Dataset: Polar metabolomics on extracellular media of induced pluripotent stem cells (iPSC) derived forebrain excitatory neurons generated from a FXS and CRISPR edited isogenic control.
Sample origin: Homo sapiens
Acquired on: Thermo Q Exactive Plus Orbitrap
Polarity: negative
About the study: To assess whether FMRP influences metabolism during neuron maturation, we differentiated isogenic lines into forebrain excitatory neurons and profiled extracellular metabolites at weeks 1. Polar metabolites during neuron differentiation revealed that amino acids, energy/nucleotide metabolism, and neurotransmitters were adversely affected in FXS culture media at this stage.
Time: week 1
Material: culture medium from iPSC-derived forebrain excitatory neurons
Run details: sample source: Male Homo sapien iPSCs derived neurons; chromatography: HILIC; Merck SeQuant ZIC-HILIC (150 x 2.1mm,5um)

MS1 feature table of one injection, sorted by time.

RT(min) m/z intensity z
1.44 165.030 4.2e4 -
1.44 242.116 3.5e4 -
1.44 128.071 3.4e4 -
1.44 312.122 3.2e4 -
1.52 106.036 9.0e4 -
1.52 216.052 7.8e4 -
1.52 120.032 7.6e4 -
1.52 214.092 4.8e4 -
1.52 151.014 4.8e4 -
1.52 143.070 4.6e4 -
1.52 211.081 4.5e4 -
1.52 188.065 4.0e4 -
1.52 233.104 3.8e4 -
1.52 227.077 3.0e4 -
1.54 174.086 4.7e4 -
1.56 107.037 1.8e5 -
1.56 115.003 8.4e4 -
1.56 211.097 5.2e4 -
1.56 135.044 5.1e4 -
1.56 93.019 5.0e4 -
1.56 167.045 4.8e4 -
1.56 103.998 4.0e4 -
1.56 126.055 3.8e4 -
1.56 160.014 3.7e4 -
1.56 224.068 3.0e4 -
1.59 141.020 7.1e4 -
1.59 192.088 6.1e4 -
1.59 153.066 5.6e4 -
1.59 194.056 5.6e4 -
1.59 137.939 5.4e4 -
1.59 174.049 5.2e4 -
1.59 179.093 5.1e4 -
1.59 160.087 5.1e4 -
1.59 191.118 3.7e4 -
1.59 220.101 4.3e4 -
1.61 220.084 6.5e4 -
1.61 168.077 5.9e4 -
1.61 176.093 5.6e4 -
1.61 217.109 5.6e4 -
1.61 129.045 5.5e4 -
1.61 127.014 5.3e4 -
1.61 110.071 4.9e4 -
1.61 190.081 4.8e4 -
1.61 171.030 4.7e4 -
1.61 201.041 4.7e4 -
1.61 273.111 4.6e4 -
1.61 126.066 4.6e4 -
1.61 112.014 3.7e4 -
1.61 112.984 3.7e4 -
1.69 107.037 1.5e5 -
1.69 138.019 8.5e4 -
1.71 139.006 4.9e4 -
1.71 113.023 3.5e4 -
1.73 109.051 1.1e5 -
1.73 83.032 8.8e4 -
1.73 182.963 8.3e4 -
1.73 139.061 7.1e4 -
1.73 224.057 4.9e4 -
1.73 94.037 4.7e4 -
1.73 221.068 4.5e4 -
1.73 224.069 3.9e4 -
1.73 103.029 3.9e4 -
1.73 192.041 3.8e4 -
1.73 217.109 3.6e4 -
1.73 247.095 3.5e4 -
1.73 91.012 3.2e4 -
1.73 236.078 3.1e4 -
1.73 297.123 3.0e4 -
1.76 148.014 3.1e4 -
1.78 90.970 5.4e4 -
1.83 135.044 5.0e4 -
1.83 122.966 4.6e4 -
1.83 165.018 3.7e4 -
1.83 99.924 3.4e4 -
1.85 106.036 8.2e4 -
1.85 214.109 7.2e4 -
1.85 211.081 5.4e4 -
1.85 248.973 4.7e4 -
1.85 151.039 4.5e4 -
1.85 126.066 3.8e4 -
1.88 157.086 4.1e4 -
1.88 163.025 4.0e4 -
1.88 125.054 3.0e4 -
1.88 309.174 7.2e4 1
1.88 353.201 4.0e4 1
1.90 188.082 6.0e4 -
1.90 313.079 4.8e4 -
1.90 202.109 3.5e4 -
1.90 228.100 3.3e4 -
1.90 233.068 3.2e4 -
1.93 165.040 1.8e5 -
1.93 239.060 1.1e5 -
1.93 186.067 5.6e4 -
1.93 178.081 4.1e4 -
1.95 248.080 1.5e5 2
1.95 84.019 1.1e5 -
1.95 106.044 1.1e5 -
1.95 223.028 8.4e4 -
1.95 136.998 7.3e4 -
1.95 112.003 7.0e4 -
